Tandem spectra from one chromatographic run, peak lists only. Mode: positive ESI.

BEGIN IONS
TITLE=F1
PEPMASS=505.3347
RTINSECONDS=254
99.0800 6
140.0676 10
155.9397 5
204.0606 6
243.1142 6
312.2705 7
322.1398 6
372.1798 6
414.9650 7
443.4548 8
457.6652 6
479.7567 7
502.3688 6
505.3364 100
END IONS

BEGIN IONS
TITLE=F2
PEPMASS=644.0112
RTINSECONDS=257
121.1018 5
243.9581 6
283.9539 6
316.9434 5
326.9906 8
510.9485 6
522.9932 6
526.2026 5
556.2217 6
602.0215 30
622.0377 6
640.9994 34
641.5111 6
644.0092 100
END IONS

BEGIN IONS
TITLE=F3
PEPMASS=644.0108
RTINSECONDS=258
246.9334 2
297.9781 2
308.1412 3
317.1419 2
377.1409 2
494.6688 2
564.4150 2
565.9521 2
568.0023 3
598.3056 2
602.0158 8
640.9987 15
641.5131 6
644.0107 100
END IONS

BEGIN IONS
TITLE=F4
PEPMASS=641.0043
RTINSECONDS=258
180.1010 39
193.0991 17
205.9621 20
222.1156 38
285.9550 17
309.9760 20
329.2007 17
347.1928 21
349.2008 17
462.1896 19
602.0225 50
603.0318 23
622.0366 18
641.0052 100
END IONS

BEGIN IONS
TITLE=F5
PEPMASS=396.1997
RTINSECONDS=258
93.8750 6
107.0471 21
131.0867 8
170.0601 6
212.1049 8
216.9936 6
229.1311 33
230.1331 7
259.1041 11
271.1227 8
289.1548 100
290.1578 19
291.9135 6
396.1970 12
END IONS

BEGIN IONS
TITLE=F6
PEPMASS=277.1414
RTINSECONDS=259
99.9865 5
117.9976 9
143.0771 6
150.0539 10
175.0014 6
206.9773 5
229.9935 9
231.0073 5
231.8981 5
237.0833 8
253.0185 9
259.1782 11
273.0006 7
277.1411 100
END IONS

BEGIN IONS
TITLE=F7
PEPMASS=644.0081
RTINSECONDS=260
303.1718 5
373.9654 7
404.0613 7
410.7506 6
426.0062 6
456.0070 7
500.8165 6
541.9968 6
582.0162 5
602.0292 22
605.5013 5
641.0027 34
641.5003 8
644.0104 100
END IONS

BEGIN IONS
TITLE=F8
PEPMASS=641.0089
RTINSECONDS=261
207.1304 25
222.1127 46
279.0499 28
287.1428 27
314.1895 24
344.1696 27
347.2024 54
520.1906 24
566.9491 30
592.2278 24
602.0159 81
605.2249 24
637.4401 25
641.0024 100
END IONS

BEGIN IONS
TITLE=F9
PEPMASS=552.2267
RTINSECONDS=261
128.0732 11
395.2311 10
397.2303 13
413.2402 21
418.2696 10
432.2462 15
493.1935 40
494.2048 15
495.1880 13
511.1972 27
512.2184 13
529.2133 100
530.2196 13
531.1959 11
END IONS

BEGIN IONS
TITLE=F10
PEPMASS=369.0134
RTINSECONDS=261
125.0658 48
158.0399 45
200.9798 47
229.9198 63
246.9251 48
250.9482 52
276.9892 78
290.8964 48
327.9615 58
351.9655 52
353.9586 100
358.0065 75
360.0306 51
365.1339 47
END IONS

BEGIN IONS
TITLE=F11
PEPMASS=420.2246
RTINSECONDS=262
130.0629 18
166.0912 13
180.0991 7
221.1039 8
224.9648 6
270.9272 7
280.1202 8
291.1693 15
295.1448 100
296.1486 25
303.1681 9
310.2243 7
326.2203 7
369.7214 6
END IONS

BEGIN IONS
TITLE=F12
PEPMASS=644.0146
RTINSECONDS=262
122.0962 4
150.0195 4
179.0171 4
349.2001 4
377.1779 4
465.9452 6
529.2167 5
550.4230 5
580.0590 5
602.0202 14
640.9641 4
641.0044 24
641.5015 5
644.0120 100
END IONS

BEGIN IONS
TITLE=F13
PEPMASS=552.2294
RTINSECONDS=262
392.0644 13
395.2312 34
411.2242 15
413.2325 38
414.2447 12
431.2394 12
432.2555 16
449.2504 16
493.1894 32
496.2171 13
511.2089 62
529.2117 100
530.2178 26
531.2264 13
END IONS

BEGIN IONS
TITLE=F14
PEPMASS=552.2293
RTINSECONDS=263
201.1624 7
269.0952 10
395.2237 27
413.2336 26
414.2421 15
431.2472 31
432.2624 10
449.2680 9
493.1935 24
511.2081 36
529.2122 100
530.2124 23
531.2218 19
550.3720 7
END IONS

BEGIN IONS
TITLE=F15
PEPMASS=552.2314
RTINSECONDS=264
213.0542 10
367.0750 8
395.2292 12
413.2340 44
431.2509 16
493.1877 11
494.1747 8
511.2048 33
512.2077 16
529.2160 100
530.2145 36
531.2122 15
534.6420 7
550.2460 6
END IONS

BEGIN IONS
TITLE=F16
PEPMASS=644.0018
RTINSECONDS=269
84.0832 6
181.1080 6
195.0820 7
246.9208 9
257.0939 5
377.1191 7
445.2279 6
453.9970 7
577.9053 5
579.4220 11
602.0046 10
640.9965 17
641.5136 8
644.0084 100
END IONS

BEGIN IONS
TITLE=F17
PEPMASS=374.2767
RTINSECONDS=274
145.1010 4
159.1175 5
185.1321 3
199.1488 4
213.1642 7
227.1799 4
239.1789 7
245.1536 9
254.2052 4
337.2520 8
355.2638 100
356.2669 27
357.2694 5
374.2767 10
END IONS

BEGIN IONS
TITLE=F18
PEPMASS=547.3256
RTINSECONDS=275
134.0942 11
180.1022 40
181.1039 17
257.1636 22
297.1596 20
298.1646 12
303.1702 100
303.2448 11
304.1729 26
344.1293 10
422.2390 21
465.2616 12
495.4370 10
547.3230 27
END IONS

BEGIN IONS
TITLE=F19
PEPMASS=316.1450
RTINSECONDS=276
124.0736 19
149.0588 30
166.0853 9
178.0561 10
180.1018 100
181.1071 13
196.0637 9
206.0447 8
219.1375 8
222.0407 9
240.0555 36
258.0633 24
303.1711 31
304.1730 8
END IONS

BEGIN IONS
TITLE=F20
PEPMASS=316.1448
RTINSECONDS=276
124.0764 15
149.0592 22
162.0901 10
166.0849 10
180.1013 100
181.1052 10
196.0688 23
214.0746 7
222.0450 23
224.0585 7
240.0536 39
272.0797 11
303.1686 18
304.1780 11
END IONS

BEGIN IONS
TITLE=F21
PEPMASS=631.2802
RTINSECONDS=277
180.1034 13
240.0486 11
254.0735 8
329.1201 10
347.1291 37
348.1320 7
365.1403 51
366.1397 9
383.1262 10
400.1278 9
401.1423 11
506.2095 11
508.2082 14
631.2798 100
END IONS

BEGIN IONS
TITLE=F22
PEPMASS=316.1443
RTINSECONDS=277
81.0700 6
124.0784 29
149.0594 19
178.0534 13
180.1023 100
181.1088 13
196.0612 16
204.0359 8
222.0394 9
240.0549 45
241.0567 7
258.0633 15
259.0683 10
303.1671 45
END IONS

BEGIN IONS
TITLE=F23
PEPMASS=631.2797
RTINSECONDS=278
204.0330 9
240.0498 10
329.1228 20
330.1211 9
347.1294 45
359.1318 8
365.1357 44
366.1517 10
367.1300 9
506.1946 19
507.1941 9
508.2071 10
558.6364 9
631.2782 100
END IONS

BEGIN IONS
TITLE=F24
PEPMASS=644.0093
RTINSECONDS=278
185.9521 4
324.0781 4
371.9608 4
421.0815 4
453.9853 6
496.1961 5
586.3323 4
598.0288 5
602.0129 12
612.1377 5
622.0277 4
640.9832 17
641.5052 16
644.0116 100
END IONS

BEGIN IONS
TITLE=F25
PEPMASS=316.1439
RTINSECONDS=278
96.0656 5
114.9205 5
120.0813 9
124.0709 9
149.0609 15
180.1035 100
204.0285 8
228.0732 6
240.0541 23
241.0614 5
258.0635 7
303.1711 20
304.1692 6
308.1682 5
END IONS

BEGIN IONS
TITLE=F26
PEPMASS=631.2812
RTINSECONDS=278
180.1048 17
231.9918 10
273.0900 7
329.1226 9
341.1216 7
347.1295 35
359.1201 8
365.1399 42
377.1518 7
384.1403 7
399.1198 10
506.1931 15
620.2378 7
631.2779 100
END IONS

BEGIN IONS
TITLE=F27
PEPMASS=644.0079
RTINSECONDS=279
210.0602 13
289.3629 10
315.0856 13
357.0907 12
364.0300 15
392.9955 10
500.6531 10
522.1701 10
523.1536 12
573.2759 12
602.0230 16
641.0000 52
641.4916 11
644.0079 100
END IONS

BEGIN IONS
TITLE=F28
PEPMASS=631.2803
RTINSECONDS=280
222.0427 24
240.0547 15
303.1684 19
329.1165 9
347.1286 43
359.1278 10
365.1387 57
400.1287 9
401.1305 16
506.1972 10
507.1907 7
508.2094 17
524.2072 12
631.2814 100
END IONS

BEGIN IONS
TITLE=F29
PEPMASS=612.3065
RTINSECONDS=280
180.1028 41
202.0839 51
303.1696 26
304.1744 8
313.1519 100
314.1586 16
325.1527 50
329.1252 6
343.1627 9
347.1249 7
366.1529 7
367.1651 7
490.2356 10
593.3372 7
END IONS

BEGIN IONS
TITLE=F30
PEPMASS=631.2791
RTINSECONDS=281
180.1057 9
222.0441 11
240.0529 9
303.1674 10
329.1152 12
347.1288 51
365.1375 48
366.1386 9
377.1382 11
400.1255 9
401.1343 8
452.1880 11
508.2140 9
631.2853 100
END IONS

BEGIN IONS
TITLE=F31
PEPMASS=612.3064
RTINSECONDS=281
146.0576 7
180.1029 26
190.0839 4
202.0841 32
203.0875 4
303.1706 18
313.1526 100
325.1529 40
327.8717 4
347.1277 7
365.1354 9
366.1486 4
381.1100 4
490.2288 4
END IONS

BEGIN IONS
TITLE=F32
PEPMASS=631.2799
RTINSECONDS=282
180.1030 6
222.0446 8
224.0590 5
240.0531 5
303.1706 10
329.1178 5
332.1173 4
347.1295 25
348.1291 7
359.1343 8
365.1371 22
366.1440 6
508.2095 10
631.2799 100
END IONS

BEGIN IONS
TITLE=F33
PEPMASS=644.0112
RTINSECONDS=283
101.0603 8
190.9787 6
194.9281 6
215.0005 5
229.0902 5
295.2389 5
403.0476 5
465.1034 7
540.0062 6
546.1541 5
578.0305 5
602.0311 14
641.0081 19
644.0117 100
END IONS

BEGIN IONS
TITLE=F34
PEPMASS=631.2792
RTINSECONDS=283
216.0533 8
222.0419 8
230.9054 7
254.0738 15
347.1299 27
348.1383 11
359.1277 17
365.1351 44
366.1418 11
377.1406 8
570.2567 11
628.2909 8
629.2771 10
631.2814 100
END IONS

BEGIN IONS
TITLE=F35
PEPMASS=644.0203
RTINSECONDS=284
126.0547 19
289.9780 22
304.9998 28
326.1250 25
361.1045 20
451.9146 31
497.9929 34
582.0215 24
602.0243 100
634.0443 22
641.0098 76
641.5029 22
641.7518 21
642.0189 33
END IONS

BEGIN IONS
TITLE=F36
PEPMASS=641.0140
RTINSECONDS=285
80.0521 77
197.1235 67
259.0878 69
383.8645 69
406.9351 69
433.0567 75
498.0974 69
562.0062 67
565.2446 100
582.0223 81
602.0049 83
617.9832 77
637.9709 75
638.3032 79
END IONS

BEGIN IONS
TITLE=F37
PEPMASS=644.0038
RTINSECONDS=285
335.2517 6
391.9533 5
396.4708 6
471.4439 6
479.0504 6
562.0110 8
582.5078 5
586.1932 6
594.0442 6
602.0226 30
622.0444 10
641.0010 16
641.5055 9
644.0117 100
END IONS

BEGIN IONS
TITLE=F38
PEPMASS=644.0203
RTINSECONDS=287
140.1451 72
228.0296 52
241.1552 40
285.9446 40
310.1757 51
333.1984 60
401.4237 45
403.0397 48
520.0075 40
582.0194 43
602.0323 100
611.5985 45
641.0090 96
641.5291 85
END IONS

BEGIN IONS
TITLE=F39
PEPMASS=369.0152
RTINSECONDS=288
95.0864 100
150.0695 81
212.9171 94
218.9710 70
233.2241 62
254.9282 98
289.9618 64
333.9369 75
335.9466 83
346.0812 60
349.0059 60
351.9608 60
355.9449 91
360.0024 100
END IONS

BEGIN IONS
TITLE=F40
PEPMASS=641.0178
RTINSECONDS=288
90.0250 41
188.9578 34
246.0866 42
345.3133 33
394.8975 34
455.9915 37
479.9946 35
481.9938 38
485.1380 34
546.4810 43
569.2330 34
602.0212 100
604.0325 37
641.0165 83
END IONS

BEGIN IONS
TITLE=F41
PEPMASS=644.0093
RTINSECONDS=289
219.0513 2
273.0143 3
435.4011 2
562.0157 2
578.5302 3
598.0568 3
602.0046 4
603.0264 3
627.0141 3
641.0011 15
641.5208 10
641.9988 6
642.2356 4
644.0115 100
END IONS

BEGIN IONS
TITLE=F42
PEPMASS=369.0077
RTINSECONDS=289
180.9364 33
271.9277 36
278.8809 34
288.9920 37
318.9981 35
327.6804 34
330.8239 38
338.9949 34
339.2617 42
348.0112 46
349.0088 100
350.0013 53
358.0157 39
360.0196 60
END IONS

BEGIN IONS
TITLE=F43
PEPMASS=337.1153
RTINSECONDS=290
140.8795 40
149.0856 35
161.1332 35
180.1039 100
245.1362 45
246.9256 41
250.9345 52
294.8090 59
303.1601 43
313.2105 48
316.1346 81
321.6947 45
323.1377 36
329.1218 55
END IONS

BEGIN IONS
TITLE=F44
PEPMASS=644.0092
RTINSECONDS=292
252.9319 5
270.0110 7
306.3188 7
386.9636 5
405.9770 6
463.2239 6
506.1977 5
539.9958 5
582.0381 8
601.0394 6
602.0241 12
637.9576 8
641.0025 15
644.0095 100
END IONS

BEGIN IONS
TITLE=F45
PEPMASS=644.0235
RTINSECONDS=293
132.1023 33
180.1047 28
212.0708 28
233.2020 29
249.9809 32
270.8161 36
439.9880 53
502.0127 30
519.0367 40
601.9822 29
602.0250 100
635.2570 31
641.0003 70
642.3824 50
END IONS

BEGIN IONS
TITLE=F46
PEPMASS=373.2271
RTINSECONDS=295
224.9484 24
246.9294 25
247.9285 54
247.9773 24
249.9331 27
265.7886 24
337.1739 36
338.6994 36
348.0149 31
349.0079 92
350.0092 27
355.2188 29
360.0078 24
373.2232 100
END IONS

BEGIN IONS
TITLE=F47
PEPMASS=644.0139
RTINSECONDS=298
300.1443 8
380.0461 7
386.2081 7
407.4899 7
463.9382 8
517.9968 8
602.0261 20
603.0212 14
619.6688 7
622.0325 7
640.6953 8
640.9916 14
642.0112 9
644.0148 100
END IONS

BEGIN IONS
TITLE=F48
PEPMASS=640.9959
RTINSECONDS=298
121.0686 45
121.1043 31
194.0813 31
301.1584 36
465.2942 31
523.7532 30
559.5849 30
564.5004 40
574.9271 30
596.0057 53
603.0272 38
605.1819 32
634.3069 31
641.0000 100
END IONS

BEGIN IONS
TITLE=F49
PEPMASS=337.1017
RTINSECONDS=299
180.0776 9
230.2036 9
261.0215 9
269.9404 8
290.9387 9
291.2055 9
292.9136 8
294.1953 10
303.1790 9
306.1869 15
316.1430 10
318.0768 11
331.9235 10
337.1020 100
END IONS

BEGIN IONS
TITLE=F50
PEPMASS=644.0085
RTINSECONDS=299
152.8729 5
200.0621 5
272.9408 5
427.3322 5
556.9233 5
562.0219 5
597.8572 5
602.0284 22
624.3570 7
640.9954 23
641.4002 5
641.4479 6
642.0040 6
644.0094 100
END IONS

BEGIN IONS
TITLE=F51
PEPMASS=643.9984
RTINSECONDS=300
175.1510 28
188.1093 24
207.0079 24
232.9281 32
236.9560 25
361.0423 37
418.7304 28
430.3440 31
534.2281 30
539.2288 28
602.0137 74
625.2902 35
629.2458 27
641.0065 100
END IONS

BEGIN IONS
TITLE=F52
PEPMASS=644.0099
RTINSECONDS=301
86.1004 5
145.0180 5
265.0916 4
359.0414 4
375.1218 4
473.1839 5
473.2897 5
518.0106 5
536.0492 4
552.9362 5
602.0176 20
622.0363 6
641.0040 17
644.0107 100
END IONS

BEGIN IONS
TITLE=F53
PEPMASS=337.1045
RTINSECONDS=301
83.0820 9
136.9245 9
169.1034 11
200.1726 8
258.0036 9
273.0966 8
315.0320 10
319.7056 8
324.9462 8
328.9268 11
329.1205 8
331.0340 10
332.2209 14
337.1052 100
END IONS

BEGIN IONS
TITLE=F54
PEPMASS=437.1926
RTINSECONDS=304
95.0662 3
110.0700 2
133.9715 2
178.0843 2
193.9883 2
267.1816 2
285.1876 2
312.0276 2
375.1659 3
377.1622 2
434.3232 2
434.8418 2
435.1808 3
437.1932 100
END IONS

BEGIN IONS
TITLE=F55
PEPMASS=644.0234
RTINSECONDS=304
151.1038 18
204.0965 15
322.9107 16
377.8966 15
461.0332 19
475.0269 15
496.7715 18
517.9997 20
574.5836 15
591.8036 16
592.3180 18
640.9093 14
640.9995 100
641.0444 27
END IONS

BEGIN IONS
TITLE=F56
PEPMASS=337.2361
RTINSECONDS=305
158.0175 32
189.1556 40
194.9038 32
213.9989 35
226.9194 36
267.1262 39
283.1173 46
293.2197 38
294.0233 54
318.1981 33
331.2323 36
335.1254 42
335.1693 31
337.2385 100
END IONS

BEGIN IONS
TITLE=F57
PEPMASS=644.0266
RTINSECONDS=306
185.9527 23
254.9315 20
258.9870 19
367.2060 18
456.0055 19
500.9856 20
509.1656 22
575.2591 24
591.0054 22
596.0648 18
602.0220 43
641.0065 100
641.5036 36
642.0089 20
END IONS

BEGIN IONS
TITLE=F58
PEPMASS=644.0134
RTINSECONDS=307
166.0860 3
207.1086 3
329.0395 2
389.0111 2
464.0342 2
469.2521 3
520.0273 2
540.0206 3
558.0366 3
602.0185 8
630.2853 3
641.0084 16
641.5082 3
644.0122 100
END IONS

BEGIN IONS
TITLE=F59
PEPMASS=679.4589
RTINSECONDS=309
214.9225 4
320.0011 5
371.2060 4
382.8408 4
463.3002 4
522.2827 4
536.8516 4
538.5257 5
597.9525 4
622.0079 4
632.0637 4
642.2787 4
671.1292 4
679.4657 100
END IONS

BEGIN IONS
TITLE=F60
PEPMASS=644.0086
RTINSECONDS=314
160.0108 5
243.0321 4
243.0681 4
295.2831 4
377.8466 4
495.6540 5
560.0108 4
582.0520 4
586.1774 4
602.0211 8
641.0115 14
641.3611 4
641.5031 7
644.0091 100
END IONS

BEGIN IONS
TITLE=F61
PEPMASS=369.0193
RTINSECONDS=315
132.0101 68
175.1475 43
229.9208 92
243.9471 75
247.9317 89
252.0655 54
268.2631 52
329.1765 54
344.8977 54
349.0107 100
357.4043 56
358.0090 78
360.0209 89
367.3389 51
END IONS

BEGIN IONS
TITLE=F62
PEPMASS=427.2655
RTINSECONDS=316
177.1357 9
198.0559 14
254.2464 19
285.2090 8
285.2434 100
286.2424 13
287.2451 6
365.2070 7
378.9200 6
381.7626 7
408.2495 19
409.2536 10
414.4875 6
416.2030 6
END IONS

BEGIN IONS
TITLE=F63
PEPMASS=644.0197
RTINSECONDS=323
145.0493 5
230.1024 6
257.9886 5
311.1446 8
333.9164 5
349.0619 5
372.9635 5
405.1284 6
423.1325 6
596.7717 7
602.0497 9
609.9590 6
641.0016 20
644.0176 100
END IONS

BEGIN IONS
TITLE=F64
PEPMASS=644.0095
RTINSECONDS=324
117.9955 7
177.9505 6
192.0097 6
295.2625 7
313.0909 6
341.1031 8
403.0725 8
467.0369 8
493.7956 6
572.0996 8
581.3187 8
602.0183 6
641.5005 6
644.0140 100
END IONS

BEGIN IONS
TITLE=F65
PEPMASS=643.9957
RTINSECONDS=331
140.0689 56
172.9453 62
182.9248 67
194.9571 91
415.9677 62
433.3226 56
451.5226 58
536.8110 58
547.8311 75
583.6257 56
596.6993 58
602.0269 73
621.3069 67
641.4977 100
END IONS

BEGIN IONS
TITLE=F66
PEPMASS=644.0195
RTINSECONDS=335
172.9418 11
213.9713 7
282.9780 7
317.0688 6
537.2557 5
539.2643 5
557.2844 16
558.2856 6
598.3245 6
598.6214 5
602.0266 15
641.0048 8
641.4893 7
644.0112 100
END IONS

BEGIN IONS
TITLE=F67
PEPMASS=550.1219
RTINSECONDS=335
252.9284 32
379.1573 35
431.7981 43
435.1851 73
440.2651 32
453.1874 99
478.2286 74
480.2382 41
484.2495 100
496.2235 44
505.2094 33
518.9930 36
547.3099 46
547.4077 37
END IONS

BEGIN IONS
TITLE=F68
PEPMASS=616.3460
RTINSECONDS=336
243.9405 59
245.9379 77
246.9188 46
247.9315 71
269.9374 51
289.9424 51
331.9567 58
349.9612 57
393.9731 96
413.9829 46
477.9882 46
540.0040 100
558.0150 80
616.3504 79
END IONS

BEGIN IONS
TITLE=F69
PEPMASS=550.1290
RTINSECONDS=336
136.9299 66
154.9400 63
173.0996 52
197.9586 47
226.0127 48
228.9789 73
253.0234 48
264.9380 55
436.1861 71
453.1987 100
478.2274 79
479.2258 48
496.2318 90
497.2415 63
END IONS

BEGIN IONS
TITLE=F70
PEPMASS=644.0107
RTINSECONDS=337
136.9186 10
154.9323 17
190.9480 10
213.9682 15
232.1127 8
539.2741 23
540.2814 11
557.2742 29
598.3234 21
599.3121 8
600.6543 9
616.3322 10
641.0045 8
644.0168 100
END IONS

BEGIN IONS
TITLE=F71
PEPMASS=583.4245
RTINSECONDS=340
95.9636 3
162.0514 3
208.0625 4
293.1822 9
311.1903 76
312.1922 13
313.1939 5
329.1985 66
330.2059 16
331.2007 7
347.2117 34
348.2113 12
581.3727 3
583.4215 100
END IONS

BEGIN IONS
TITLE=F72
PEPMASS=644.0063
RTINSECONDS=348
154.9343 41
172.9418 34
190.9567 55
195.9626 24
339.2913 20
521.2642 20
539.2756 65
557.2755 72
558.3212 25
598.3055 28
616.3204 29
621.3301 23
642.3515 27
644.0129 100
END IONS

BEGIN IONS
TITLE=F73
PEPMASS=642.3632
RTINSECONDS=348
136.9209 20
154.9295 17
172.9445 38
177.9534 14
195.9580 24
339.2852 34
539.2726 47
540.2703 28
557.2837 100
558.2834 24
593.3082 14
598.2545 15
598.2999 17
602.0269 13
END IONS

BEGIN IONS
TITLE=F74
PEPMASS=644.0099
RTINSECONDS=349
136.9196 18
172.9422 56
190.9549 23
195.9599 17
339.2938 20
539.2692 55
540.2790 16
557.2827 57
558.2888 26
559.2764 14
598.3088 16
599.2982 12
616.3178 17
644.0111 100
END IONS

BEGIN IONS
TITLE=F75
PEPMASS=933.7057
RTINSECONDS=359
243.0893 11
261.0996 7
337.2056 47
338.2109 8
355.2147 86
356.2183 18
373.2261 9
433.2321 6
476.2743 7
492.2453 5
635.3799 5
635.4574 100
636.4604 36
637.4634 7
END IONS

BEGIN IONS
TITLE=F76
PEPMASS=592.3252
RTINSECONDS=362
121.0932 4
180.1021 35
181.0998 5
242.1469 4
273.1592 9
299.1371 8
301.1549 100
302.1599 20
303.1678 27
304.1699 12
343.1671 4
344.1677 5
466.2368 15
592.3254 5
END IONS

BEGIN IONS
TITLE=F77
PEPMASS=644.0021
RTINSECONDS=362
99.0808 46
140.0696 48
171.0065 52
222.0503 54
243.2925 46
317.0667 62
442.2489 62
514.6187 51
539.2745 52
579.1472 58
615.1235 65
628.0861 49
640.9954 100
641.4955 58
END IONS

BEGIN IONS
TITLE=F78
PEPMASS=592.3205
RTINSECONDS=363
180.1019 26
181.1026 5
215.1527 4
240.1297 4
273.1611 5
299.1389 11
301.1559 100
302.1551 15
303.1708 32
304.1766 9
343.1646 3
355.2258 3
466.2386 10
592.3206 5
END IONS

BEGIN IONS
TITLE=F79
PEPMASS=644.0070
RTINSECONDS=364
106.0514 9
183.0647 8
233.9123 10
245.0413 10
317.0665 11
406.1188 9
499.0091 8
542.9834 8
574.7700 8
588.7960 8
616.3165 8
622.0217 12
641.3070 9
644.0108 100
END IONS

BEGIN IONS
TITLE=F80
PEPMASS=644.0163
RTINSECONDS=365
104.1076 6
235.0607 6
307.0913 6
317.0651 10
363.2889 6
380.6990 6
385.0354 6
457.9769 6
466.4982 7
543.8367 6
567.1094 7
605.7357 6
630.3868 6
644.0148 100
END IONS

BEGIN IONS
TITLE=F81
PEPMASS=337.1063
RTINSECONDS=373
100.1113 5
123.0939 6
159.1195 5
160.9628 7
179.0658 5
275.9734 6
283.9661 6
284.0637 6
287.1520 6
292.9670 10
331.2218 17
335.2257 6
335.2532 5
337.1029 100
END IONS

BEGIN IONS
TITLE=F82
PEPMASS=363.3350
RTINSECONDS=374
149.1053 22
156.1265 3
164.1330 8
168.0652 3
226.9417 3
257.0349 3
312.9879 3
340.8633 4
345.3255 59
346.3297 21
356.2813 3
357.9989 4
360.2477 4
363.3364 100
END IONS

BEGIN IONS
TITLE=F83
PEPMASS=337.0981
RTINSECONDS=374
123.0948 5
136.9310 5
138.0906 8
206.1994 7
228.9798 5
288.9208 6
289.2718 4
290.0837 5
290.1601 4
291.1009 11
306.2612 8
319.3060 24
326.6971 9
337.1022 100
END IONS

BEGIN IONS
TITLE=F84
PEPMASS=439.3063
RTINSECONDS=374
155.0099 14
198.0527 15
266.2854 100
267.2869 23
284.2957 16
285.2995 8
299.2652 15
300.2634 10
364.2537 11
379.2319 8
397.2720 11
420.2838 24
421.3149 7
439.3068 54
END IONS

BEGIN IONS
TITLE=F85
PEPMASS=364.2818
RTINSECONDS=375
105.0021 6
119.0637 8
126.8305 7
149.1077 50
150.1124 23
177.1385 6
232.0212 6
315.0634 7
331.1057 7
345.3267 100
346.1901 7
346.3030 6
346.3301 32
364.2841 48
END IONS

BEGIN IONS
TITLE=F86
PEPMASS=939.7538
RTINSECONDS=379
321.2107 8
339.2215 34
340.2239 6
345.2383 13
357.2318 42
358.2348 7
375.2420 19
376.2469 3
639.4875 100
640.4912 40
641.4935 8
END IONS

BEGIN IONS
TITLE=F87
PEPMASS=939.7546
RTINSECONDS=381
321.2114 8
339.2210 36
340.2244 6
345.2386 10
357.2321 41
358.2361 7
375.2429 19
376.2432 2
639.4882 100
640.4910 39
641.4947 8
END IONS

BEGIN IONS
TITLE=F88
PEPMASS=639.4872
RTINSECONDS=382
321.2106 12
322.2139 3
323.2182 2
339.2214 58
340.2258 11
357.2322 67
358.2354 10
359.2363 3
375.2408 17
376.2451 8
639.4876 100
END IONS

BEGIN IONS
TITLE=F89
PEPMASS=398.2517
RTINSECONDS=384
85.0276 100
171.0465 30
190.9576 29
257.1810 40
337.1793 31
339.2256 45
355.1945 83
356.9939 40
357.2325 41
358.2352 40
373.2316 31
376.9876 29
386.9930 35
396.3633 32
END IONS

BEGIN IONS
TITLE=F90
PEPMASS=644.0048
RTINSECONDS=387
192.8900 59
253.1298 74
296.2211 54
317.0699 57
323.2531 59
339.2200 91
340.2219 70
345.2317 87
350.2743 72
389.2561 74
517.3071 74
521.2734 59
564.3755 59
640.4942 100
END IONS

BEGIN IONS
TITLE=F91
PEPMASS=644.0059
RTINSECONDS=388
140.0664 10
155.1095 13
192.8899 11
214.9956 11
217.0054 11
245.0426 10
343.2197 40
347.2054 10
373.2288 10
422.3836 9
512.7471 9
597.3666 8
641.4949 9
644.0099 100
END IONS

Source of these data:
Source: Homo sapiens
Mass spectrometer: impact
Study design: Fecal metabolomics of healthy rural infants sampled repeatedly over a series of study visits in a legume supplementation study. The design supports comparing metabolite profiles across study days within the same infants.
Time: day 12
Method: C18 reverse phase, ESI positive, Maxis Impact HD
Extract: ethanol-water (9:1)
Material: feces
Clinical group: healthy
Study: Malawi Legume Study
Keywords: Stool, metabolomics
